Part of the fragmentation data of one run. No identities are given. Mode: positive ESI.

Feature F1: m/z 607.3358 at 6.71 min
m/z: 156.0455 relInt: 27
m/z: 173.0814 relInt: 6
m/z: 184.0438 relInt: 9
m/z: 201.0656 relInt: 6
m/z: 212.9857 relInt: 6
m/z: 229.1553 relInt: 14
m/z: 230.9909 relInt: 14
m/z: 249.0045 relInt: 21
m/z: 381.2981 relInt: 100
m/z: 382.3040 relInt: 29

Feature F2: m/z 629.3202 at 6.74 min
m/z: 270.9815 relInt: 100
m/z: 363.2373 relInt: 53

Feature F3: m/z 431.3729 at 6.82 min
m/z: 109.1009 relInt: 12
m/z: 147.1175 relInt: 11
m/z: 151.0748 relInt: 100
m/z: 161.1326 relInt: 73
m/z: 177.0904 relInt: 15
m/z: 191.1067 relInt: 38
m/z: 253.1963 relInt: 47
m/z: 271.2041 relInt: 38
m/z: 289.2145 relInt: 95
m/z: 290.2218 relInt: 12

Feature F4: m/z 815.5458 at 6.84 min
m/z: 131.0038 relInt: 26
m/z: 145.1026 relInt: 27
m/z: 173.1310 relInt: 39
m/z: 326.3115 relInt: 39
m/z: 331.6864 relInt: 31
m/z: 495.2707 relInt: 51
m/z: 552.4250 relInt: 28
m/z: 552.5356 relInt: 100
m/z: 813.4283 relInt: 26

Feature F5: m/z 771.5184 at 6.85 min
m/z: 161.1348 relInt: 35
m/z: 167.0670 relInt: 37
m/z: 223.1462 relInt: 29
m/z: 316.1291 relInt: 34
m/z: 337.2088 relInt: 27
m/z: 397.2361 relInt: 30
m/z: 397.2721 relInt: 75
m/z: 415.2834 relInt: 100
m/z: 471.3442 relInt: 32
m/z: 522.3654 relInt: 29

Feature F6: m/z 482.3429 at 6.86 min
m/z: 95.0840 relInt: 6
m/z: 135.1165 relInt: 6
m/z: 155.0100 relInt: 7
m/z: 161.1302 relInt: 6
m/z: 187.1495 relInt: 13
m/z: 310.3124 relInt: 25
m/z: 311.3090 relInt: 6
m/z: 341.3051 relInt: 100
m/z: 342.3080 relInt: 20
m/z: 343.3046 relInt: 7

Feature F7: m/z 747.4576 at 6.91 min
m/z: 135.1157 relInt: 6
m/z: 161.1340 relInt: 6
m/z: 339.2679 relInt: 41
m/z: 340.2717 relInt: 6
m/z: 357.2789 relInt: 100
m/z: 358.2827 relInt: 18
m/z: 375.2917 relInt: 20
m/z: 469.2021 relInt: 12
m/z: 519.2919 relInt: 36
m/z: 520.2968 relInt: 11

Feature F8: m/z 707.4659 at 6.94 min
m/z: 147.1159 relInt: 22
m/z: 193.1201 relInt: 88
m/z: 211.1340 relInt: 100
m/z: 261.2239 relInt: 17
m/z: 267.1610 relInt: 18
m/z: 285.1675 relInt: 27
m/z: 335.2581 relInt: 90
m/z: 429.2119 relInt: 26
m/z: 545.3846 relInt: 35
m/z: 546.3810 relInt: 17

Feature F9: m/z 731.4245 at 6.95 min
m/z: 149.1323 relInt: 11
m/z: 184.0734 relInt: 23
m/z: 307.2227 relInt: 12
m/z: 355.1929 relInt: 11
m/z: 481.2072 relInt: 43
m/z: 491.2603 relInt: 100
m/z: 492.2721 relInt: 26
m/z: 727.4515 relInt: 16
m/z: 728.4583 relInt: 80
m/z: 729.4668 relInt: 34

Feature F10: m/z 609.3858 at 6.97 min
m/z: 109.1051 relInt: 17
m/z: 185.0501 relInt: 16
m/z: 327.1876 relInt: 18
m/z: 327.2126 relInt: 18
m/z: 523.2518 relInt: 45
m/z: 551.3560 relInt: 100
m/z: 552.3480 relInt: 18

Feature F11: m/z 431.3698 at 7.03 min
m/z: 149.0956 relInt: 6
m/z: 151.0745 relInt: 100
m/z: 152.0782 relInt: 11
m/z: 165.0890 relInt: 8
m/z: 177.0922 relInt: 15
m/z: 191.1060 relInt: 65
m/z: 192.1093 relInt: 8
m/z: 205.1221 relInt: 20
m/z: 336.1901 relInt: 6
m/z: 366.2967 relInt: 5

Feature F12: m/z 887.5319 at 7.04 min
m/z: 211.1317 relInt: 38
m/z: 313.2671 relInt: 48
m/z: 391.2082 relInt: 37
m/z: 423.2182 relInt: 34
m/z: 427.2604 relInt: 33
m/z: 437.1866 relInt: 37
m/z: 506.0611 relInt: 26
m/z: 631.2580 relInt: 100
m/z: 659.3644 relInt: 39
m/z: 725.4542 relInt: 27

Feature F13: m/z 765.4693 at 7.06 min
m/z: 183.0441 relInt: 41
m/z: 323.2562 relInt: 59
m/z: 337.2708 relInt: 90
m/z: 345.2330 relInt: 69
m/z: 461.2615 relInt: 49
m/z: 462.2609 relInt: 44
m/z: 487.2137 relInt: 54
m/z: 488.2189 relInt: 29
m/z: 519.2953 relInt: 40
m/z: 763.4089 relInt: 100

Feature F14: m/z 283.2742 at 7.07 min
m/z: 93.0688 relInt: 51
m/z: 95.0842 relInt: 52
m/z: 97.0637 relInt: 25
m/z: 105.0692 relInt: 20
m/z: 107.0849 relInt: 100
m/z: 109.1011 relInt: 46
m/z: 111.0805 relInt: 30
m/z: 121.1000 relInt: 68
m/z: 135.1160 relInt: 70
m/z: 149.1308 relInt: 40

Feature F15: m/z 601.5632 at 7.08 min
m/z: 135.1161 relInt: 17
m/z: 149.1322 relInt: 20
m/z: 153.1272 relInt: 17
m/z: 163.1481 relInt: 18
m/z: 177.1636 relInt: 15
m/z: 181.1592 relInt: 16
m/z: 247.2424 relInt: 78
m/z: 265.2531 relInt: 100
m/z: 266.2560 relInt: 21
m/z: 283.2640 relInt: 65

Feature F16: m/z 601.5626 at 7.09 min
m/z: 135.1163 relInt: 21
m/z: 149.1322 relInt: 23
m/z: 153.1272 relInt: 19
m/z: 163.1478 relInt: 20
m/z: 177.1636 relInt: 17
m/z: 181.1588 relInt: 18
m/z: 247.2424 relInt: 80
m/z: 265.2531 relInt: 100
m/z: 266.2564 relInt: 21
m/z: 283.2638 relInt: 63

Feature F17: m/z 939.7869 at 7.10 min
m/z: 339.2209 relInt: 10
m/z: 340.2244 relInt: 2
m/z: 357.2314 relInt: 44
m/z: 358.2343 relInt: 9
m/z: 375.2419 relInt: 20
m/z: 376.2455 relInt: 4
m/z: 639.4867 relInt: 100
m/z: 640.4896 relInt: 38
m/z: 641.4924 relInt: 8

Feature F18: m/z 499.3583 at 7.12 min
m/z: 195.1012 relInt: 5
m/z: 197.0759 relInt: 4
m/z: 317.2467 relInt: 15
m/z: 335.2560 relInt: 100
m/z: 336.2619 relInt: 34
m/z: 337.2641 relInt: 9
m/z: 480.3229 relInt: 12
m/z: 481.3279 relInt: 33
m/z: 482.3345 relInt: 15
m/z: 497.3211 relInt: 5

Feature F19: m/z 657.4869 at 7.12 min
m/z: 189.0055 relInt: 18
m/z: 203.0211 relInt: 12
m/z: 215.0576 relInt: 10
m/z: 271.0851 relInt: 14
m/z: 299.1147 relInt: 17
m/z: 337.1800 relInt: 34
m/z: 339.1840 relInt: 21
m/z: 355.1927 relInt: 100
m/z: 356.1956 relInt: 23
m/z: 357.1945 relInt: 13

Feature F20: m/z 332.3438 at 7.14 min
m/z: 91.0539 relInt: 67
m/z: 92.0570 relInt: 5
m/z: 119.0839 relInt: 17
m/z: 120.0908 relInt: 6
m/z: 188.0330 relInt: 3
m/z: 191.1430 relInt: 3
m/z: 212.2361 relInt: 7
m/z: 236.8799 relInt: 4
m/z: 240.2694 relInt: 100
m/z: 241.2714 relInt: 16

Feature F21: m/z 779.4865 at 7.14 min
m/z: 184.0728 relInt: 100
m/z: 283.1538 relInt: 26
m/z: 477.2339 relInt: 17
m/z: 481.3679 relInt: 16
m/z: 495.2520 relInt: 17
m/z: 501.2321 relInt: 52
m/z: 519.2857 relInt: 55
m/z: 520.3035 relInt: 26
m/z: 663.3709 relInt: 27
m/z: 664.3585 relInt: 16

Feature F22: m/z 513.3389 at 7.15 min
m/z: 97.1036 relInt: 5
m/z: 98.9832 relInt: 15
m/z: 151.0776 relInt: 6
m/z: 155.0102 relInt: 13
m/z: 173.0235 relInt: 4
m/z: 247.0554 relInt: 5
m/z: 339.2201 relInt: 8
m/z: 341.3060 relInt: 100
m/z: 342.3081 relInt: 27
m/z: 343.3133 relInt: 5

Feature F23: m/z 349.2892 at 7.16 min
m/z: 105.0717 relInt: 2
m/z: 109.0618 relInt: 4
m/z: 121.0994 relInt: 5
m/z: 123.0795 relInt: 12
m/z: 128.1045 relInt: 2
m/z: 179.1432 relInt: 100
m/z: 180.1499 relInt: 9
m/z: 193.1621 relInt: 4
m/z: 293.2149 relInt: 4
m/z: 331.2633 relInt: 2

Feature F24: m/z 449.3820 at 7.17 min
m/z: 113.0005 relInt: 6
m/z: 123.1179 relInt: 7
m/z: 151.0752 relInt: 100
m/z: 152.0773 relInt: 9
m/z: 169.0268 relInt: 13
m/z: 177.0937 relInt: 9
m/z: 191.1059 relInt: 48
m/z: 192.1123 relInt: 11
m/z: 205.1197 relInt: 13
m/z: 339.2831 relInt: 14

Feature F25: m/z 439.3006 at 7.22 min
m/z: 98.9825 relInt: 46
m/z: 109.1014 relInt: 4
m/z: 127.0133 relInt: 14
m/z: 155.0108 relInt: 63
m/z: 183.0412 relInt: 65
m/z: 201.0520 relInt: 8
m/z: 239.2378 relInt: 6
m/z: 313.2750 relInt: 100
m/z: 314.2800 relInt: 16
m/z: 317.1786 relInt: 6

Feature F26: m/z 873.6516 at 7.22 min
m/z: 155.0124 relInt: 8
m/z: 183.0432 relInt: 100
m/z: 201.0525 relInt: 17
m/z: 313.2735 relInt: 75
m/z: 314.2821 relInt: 15
m/z: 417.3378 relInt: 10
m/z: 421.2720 relInt: 17
m/z: 437.1902 relInt: 16
m/z: 438.1935 relInt: 7
m/z: 457.3265 relInt: 12

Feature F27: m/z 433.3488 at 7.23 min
m/z: 159.1175 relInt: 10
m/z: 161.1321 relInt: 91
m/z: 162.1342 relInt: 15
m/z: 173.1328 relInt: 9
m/z: 177.0905 relInt: 29
m/z: 253.1941 relInt: 30
m/z: 271.2080 relInt: 20
m/z: 272.2091 relInt: 9
m/z: 289.2163 relInt: 100
m/z: 290.2179 relInt: 29

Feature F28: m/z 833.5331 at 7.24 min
m/z: 165.0930 relInt: 22
m/z: 184.0688 relInt: 30
m/z: 291.1985 relInt: 26
m/z: 313.2695 relInt: 31
m/z: 365.2284 relInt: 100
m/z: 483.2393 relInt: 23
m/z: 491.2602 relInt: 97
m/z: 492.2661 relInt: 30
m/z: 583.3060 relInt: 61
m/z: 831.4822 relInt: 23

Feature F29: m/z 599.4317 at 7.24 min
m/z: 145.1013 relInt: 14
m/z: 151.0749 relInt: 32
m/z: 165.0917 relInt: 100
m/z: 185.1298 relInt: 13
m/z: 203.1420 relInt: 32
m/z: 209.1314 relInt: 15
m/z: 221.1527 relInt: 99
m/z: 222.1554 relInt: 13
m/z: 247.1656 relInt: 18
m/z: 287.2004 relInt: 17

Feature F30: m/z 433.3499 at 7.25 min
m/z: 147.1164 relInt: 10
m/z: 159.1170 relInt: 11
m/z: 161.1327 relInt: 100
m/z: 162.1344 relInt: 15
m/z: 177.0881 relInt: 12
m/z: 253.1981 relInt: 24
m/z: 271.2047 relInt: 20
m/z: 289.2164 relInt: 69
m/z: 290.2198 relInt: 20
m/z: 367.1821 relInt: 11

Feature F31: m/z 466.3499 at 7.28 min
m/z: 133.0996 relInt: 3
m/z: 145.1062 relInt: 3
m/z: 155.0114 relInt: 7
m/z: 165.0892 relInt: 10
m/z: 294.3152 relInt: 100
m/z: 295.3210 relInt: 24
m/z: 312.3274 relInt: 25
m/z: 313.3279 relInt: 12
m/z: 392.2980 relInt: 4
m/z: 463.2923 relInt: 3

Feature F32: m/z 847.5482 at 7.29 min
m/z: 313.2754 relInt: 37
m/z: 335.2501 relInt: 55
m/z: 351.2189 relInt: 65
m/z: 369.1515 relInt: 28
m/z: 519.2838 relInt: 85
m/z: 520.3030 relInt: 25
m/z: 540.2693 relInt: 26
m/z: 569.2816 relInt: 49
m/z: 844.4852 relInt: 100
m/z: 845.4998 relInt: 95

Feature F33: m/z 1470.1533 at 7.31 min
m/z: 133.0599 relInt: 19
m/z: 254.1126 relInt: 24
m/z: 267.1494 relInt: 28
m/z: 280.1302 relInt: 100
m/z: 427.1940 relInt: 39
m/z: 455.1818 relInt: 17
m/z: 473.1998 relInt: 20
m/z: 484.2170 relInt: 19
m/z: 512.2185 relInt: 18
m/z: 659.2819 relInt: 19

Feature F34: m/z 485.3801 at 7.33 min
m/z: 98.9794 relInt: 13
m/z: 135.1277 relInt: 13
m/z: 166.0957 relInt: 14
m/z: 170.9816 relInt: 15
m/z: 227.1016 relInt: 16
m/z: 321.2726 relInt: 100
m/z: 322.2865 relInt: 27
m/z: 335.1847 relInt: 14
m/z: 445.2764 relInt: 13
m/z: 483.2387 relInt: 18

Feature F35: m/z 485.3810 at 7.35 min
m/z: 165.0887 relInt: 7
m/z: 176.9937 relInt: 7
m/z: 188.0705 relInt: 16
m/z: 321.2772 relInt: 100
m/z: 322.2845 relInt: 24
m/z: 323.2772 relInt: 6
m/z: 395.3004 relInt: 6
m/z: 438.2112 relInt: 6
m/z: 482.3689 relInt: 6
m/z: 483.3475 relInt: 8

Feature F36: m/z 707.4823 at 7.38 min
m/z: 103.0388 relInt: 60
m/z: 118.0731 relInt: 60
m/z: 145.0972 relInt: 61
m/z: 173.1327 relInt: 72
m/z: 257.1635 relInt: 70
m/z: 269.1707 relInt: 84
m/z: 327.0491 relInt: 62
m/z: 469.2841 relInt: 70
m/z: 597.4892 relInt: 61
m/z: 649.4561 relInt: 100

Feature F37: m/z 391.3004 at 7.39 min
m/z: 95.0839 relInt: 4
m/z: 109.0632 relInt: 5
m/z: 137.0588 relInt: 100
m/z: 161.0931 relInt: 5
m/z: 163.0757 relInt: 11
m/z: 164.0834 relInt: 4
m/z: 165.0903 relInt: 9
m/z: 177.0912 relInt: 62
m/z: 178.0959 relInt: 8
m/z: 191.1060 relInt: 19

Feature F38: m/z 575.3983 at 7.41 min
m/z: 190.9628 relInt: 14
m/z: 218.9845 relInt: 20
m/z: 227.0195 relInt: 19
m/z: 350.1860 relInt: 15
m/z: 457.1290 relInt: 15
m/z: 517.3678 relInt: 100
m/z: 517.4236 relInt: 14
m/z: 517.7764 relInt: 14
m/z: 518.3773 relInt: 53
m/z: 572.0231 relInt: 20

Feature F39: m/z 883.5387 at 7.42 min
m/z: 147.1185 relInt: 9
m/z: 171.1184 relInt: 9
m/z: 189.1317 relInt: 9
m/z: 207.1363 relInt: 18
m/z: 261.2211 relInt: 10
m/z: 281.1762 relInt: 41
m/z: 335.2576 relInt: 66
m/z: 336.2632 relInt: 16
m/z: 541.3878 relInt: 100
m/z: 542.3922 relInt: 25

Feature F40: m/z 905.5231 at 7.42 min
m/z: 335.2631 relInt: 25
m/z: 440.3250 relInt: 52
m/z: 443.3347 relInt: 75
m/z: 473.2686 relInt: 26
m/z: 484.3538 relInt: 46
m/z: 485.3583 relInt: 33
m/z: 622.0390 relInt: 33
m/z: 627.2644 relInt: 93
m/z: 681.3474 relInt: 100
m/z: 682.3525 relInt: 68

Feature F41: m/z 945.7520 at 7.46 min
m/z: 313.2757 relInt: 5
m/z: 321.2401 relInt: 2
m/z: 321.2798 relInt: 5
m/z: 483.2590 relInt: 2
m/z: 483.3482 relInt: 8
m/z: 484.3530 relInt: 100
m/z: 485.3571 relInt: 58
m/z: 486.3640 relInt: 13
m/z: 487.3828 relInt: 2
m/z: 605.4789 relInt: 2

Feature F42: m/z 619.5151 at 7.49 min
m/z: 321.2401 relInt: 100
m/z: 322.2436 relInt: 21
m/z: 323.2477 relInt: 2
m/z: 393.9714 relInt: 3
m/z: 413.9767 relInt: 2
m/z: 455.9882 relInt: 3
m/z: 475.9943 relInt: 3
m/z: 477.9899 relInt: 6
m/z: 540.0079 relInt: 14
m/z: 558.0181 relInt: 5

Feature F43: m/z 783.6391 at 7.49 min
m/z: 148.9976 relInt: 1
m/z: 184.0733 relInt: 6
m/z: 321.2424 relInt: 2
m/z: 321.2769 relInt: 5
m/z: 483.3437 relInt: 5
m/z: 484.3536 relInt: 45
m/z: 485.3595 relInt: 100
m/z: 486.3640 relInt: 27
m/z: 487.2751 relInt: 2
m/z: 487.3651 relInt: 4

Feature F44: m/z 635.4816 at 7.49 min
m/z: 184.0718 relInt: 2
m/z: 337.2066 relInt: 18
m/z: 338.2067 relInt: 3
m/z: 355.2155 relInt: 100
m/z: 356.2189 relInt: 17
m/z: 357.2186 relInt: 3
m/z: 373.2267 relInt: 67
m/z: 374.2310 relInt: 10
m/z: 375.2330 relInt: 2
m/z: 378.2334 relInt: 4

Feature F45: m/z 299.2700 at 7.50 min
m/z: 95.0844 relInt: 86
m/z: 105.0699 relInt: 41
m/z: 107.0849 relInt: 62
m/z: 109.1002 relInt: 100
m/z: 119.0842 relInt: 37
m/z: 121.1009 relInt: 27
m/z: 123.1164 relInt: 75
m/z: 133.1025 relInt: 49
m/z: 141.1267 relInt: 43
m/z: 147.1154 relInt: 37

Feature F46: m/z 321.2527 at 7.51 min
m/z: 96.0839 relInt: 73
m/z: 107.0847 relInt: 77
m/z: 161.0497 relInt: 84
m/z: 163.1463 relInt: 69
m/z: 165.0879 relInt: 100
m/z: 205.0754 relInt: 83
m/z: 217.0733 relInt: 77
m/z: 223.1230 relInt: 90
m/z: 235.1313 relInt: 76
m/z: 239.0795 relInt: 71

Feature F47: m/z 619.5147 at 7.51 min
m/z: 321.2401 relInt: 100
m/z: 322.2436 relInt: 20
m/z: 323.2470 relInt: 2
m/z: 477.9903 relInt: 1
m/z: 540.0068 relInt: 3
m/z: 558.0179 relInt: 1

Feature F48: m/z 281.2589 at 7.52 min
m/z: 81.0692 relInt: 35
m/z: 91.0542 relInt: 37
m/z: 95.0845 relInt: 100
m/z: 105.0685 relInt: 22
m/z: 107.0844 relInt: 44
m/z: 109.0992 relInt: 48
m/z: 119.0857 relInt: 29
m/z: 123.1162 relInt: 37
m/z: 133.0994 relInt: 27
m/z: 147.1155 relInt: 20

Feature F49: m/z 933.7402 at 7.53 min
m/z: 337.2054 relInt: 4
m/z: 355.2159 relInt: 28
m/z: 356.2180 relInt: 5
m/z: 373.2266 relInt: 17
m/z: 374.2305 relInt: 3
m/z: 635.4555 relInt: 100
m/z: 636.4587 relInt: 36
m/z: 637.4613 relInt: 8
m/z: 638.4642 relInt: 1

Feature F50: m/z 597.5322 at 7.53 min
m/z: 123.1161 relInt: 8
m/z: 141.1263 relInt: 32
m/z: 235.2432 relInt: 6
m/z: 245.2270 relInt: 20
m/z: 253.2531 relInt: 25
m/z: 254.2569 relInt: 5
m/z: 263.2359 relInt: 17
m/z: 281.2487 relInt: 22
m/z: 299.2583 relInt: 100
m/z: 300.2626 relInt: 19

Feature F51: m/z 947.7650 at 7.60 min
m/z: 321.2769 relInt: 5
m/z: 322.2766 relInt: 1
m/z: 483.3459 relInt: 4
m/z: 484.3529 relInt: 100
m/z: 485.3579 relInt: 74
m/z: 486.3633 relInt: 19
m/z: 487.3644 relInt: 3

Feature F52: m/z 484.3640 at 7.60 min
m/z: 165.0901 relInt: 11
m/z: 166.0927 relInt: 4
m/z: 186.0641 relInt: 9
m/z: 187.0720 relInt: 3
m/z: 195.0654 relInt: 3
m/z: 249.1759 relInt: 2
m/z: 321.2766 relInt: 100
m/z: 322.2843 relInt: 17
m/z: 339.2294 relInt: 3
m/z: 351.2215 relInt: 3

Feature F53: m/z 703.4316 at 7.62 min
m/z: 165.0905 relInt: 7
m/z: 184.0711 relInt: 12
m/z: 235.1321 relInt: 11
m/z: 243.0819 relInt: 6
m/z: 269.1771 relInt: 6
m/z: 307.2247 relInt: 14
m/z: 453.2100 relInt: 39
m/z: 491.2636 relInt: 100
m/z: 492.2628 relInt: 31
m/z: 541.3608 relInt: 7

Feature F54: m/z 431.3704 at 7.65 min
m/z: 123.0832 relInt: 11
m/z: 135.0840 relInt: 7
m/z: 151.0749 relInt: 100
m/z: 152.0775 relInt: 7
m/z: 161.0985 relInt: 9
m/z: 177.0902 relInt: 37
m/z: 189.1009 relInt: 6
m/z: 191.1058 relInt: 14
m/z: 203.1099 relInt: 31
m/z: 429.3125 relInt: 5

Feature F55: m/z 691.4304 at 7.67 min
m/z: 121.0688 relInt: 40
m/z: 145.0998 relInt: 29
m/z: 184.0752 relInt: 69
m/z: 335.2487 relInt: 32
m/z: 413.1525 relInt: 30
m/z: 413.1857 relInt: 70
m/z: 414.1704 relInt: 32
m/z: 519.2976 relInt: 100
m/z: 520.3007 relInt: 44
m/z: 649.9937 relInt: 32

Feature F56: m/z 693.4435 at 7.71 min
m/z: 171.1206 relInt: 17
m/z: 184.0723 relInt: 16
m/z: 207.1371 relInt: 23
m/z: 281.1760 relInt: 40
m/z: 307.2285 relInt: 37
m/z: 335.2580 relInt: 16
m/z: 413.1825 relInt: 16
m/z: 513.3596 relInt: 34
m/z: 519.2952 relInt: 23
m/z: 691.3976 relInt: 100

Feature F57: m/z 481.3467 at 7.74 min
m/z: 137.0957 relInt: 9
m/z: 165.0905 relInt: 100
m/z: 166.0934 relInt: 12
m/z: 205.1230 relInt: 10
m/z: 317.2381 relInt: 14
m/z: 318.2428 relInt: 7
m/z: 321.2755 relInt: 78
m/z: 322.2829 relInt: 12
m/z: 478.3162 relInt: 9
m/z: 479.3418 relInt: 7

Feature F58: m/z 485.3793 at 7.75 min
m/z: 95.0740 relInt: 6
m/z: 145.1055 relInt: 5
m/z: 165.0895 relInt: 9
m/z: 211.0655 relInt: 5
m/z: 212.1561 relInt: 6
m/z: 321.2779 relInt: 100
m/z: 322.2732 relInt: 25
m/z: 426.3319 relInt: 5
m/z: 483.3415 relInt: 7
m/z: 483.3693 relInt: 9

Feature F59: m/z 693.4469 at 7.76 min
m/z: 147.1158 relInt: 18
m/z: 171.1173 relInt: 17
m/z: 207.1375 relInt: 27
m/z: 215.1791 relInt: 13
m/z: 281.1734 relInt: 45
m/z: 307.2271 relInt: 100
m/z: 308.2316 relInt: 19
m/z: 513.3574 relInt: 48
m/z: 514.3613 relInt: 19
m/z: 691.4037 relInt: 22

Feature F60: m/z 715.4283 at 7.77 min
m/z: 185.0437 relInt: 5
m/z: 247.1288 relInt: 11
m/z: 299.1158 relInt: 5
m/z: 307.2262 relInt: 12
m/z: 465.2096 relInt: 34
m/z: 466.2120 relInt: 8
m/z: 469.2812 relInt: 5
m/z: 491.2613 relInt: 100
m/z: 492.2706 relInt: 27
m/z: 553.3461 relInt: 7

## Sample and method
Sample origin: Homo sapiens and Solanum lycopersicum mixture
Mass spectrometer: maXis
Preparation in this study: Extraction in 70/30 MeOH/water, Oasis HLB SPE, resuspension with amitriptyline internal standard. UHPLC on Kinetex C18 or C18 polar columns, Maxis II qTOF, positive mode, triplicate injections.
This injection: extract: 70/30 methanol/water, SPE Oasis HLB; material: mixture of human serum (NIST SRM 1950), human fecal extracts and tomato seedling extract; serum percent: 0
Dataset: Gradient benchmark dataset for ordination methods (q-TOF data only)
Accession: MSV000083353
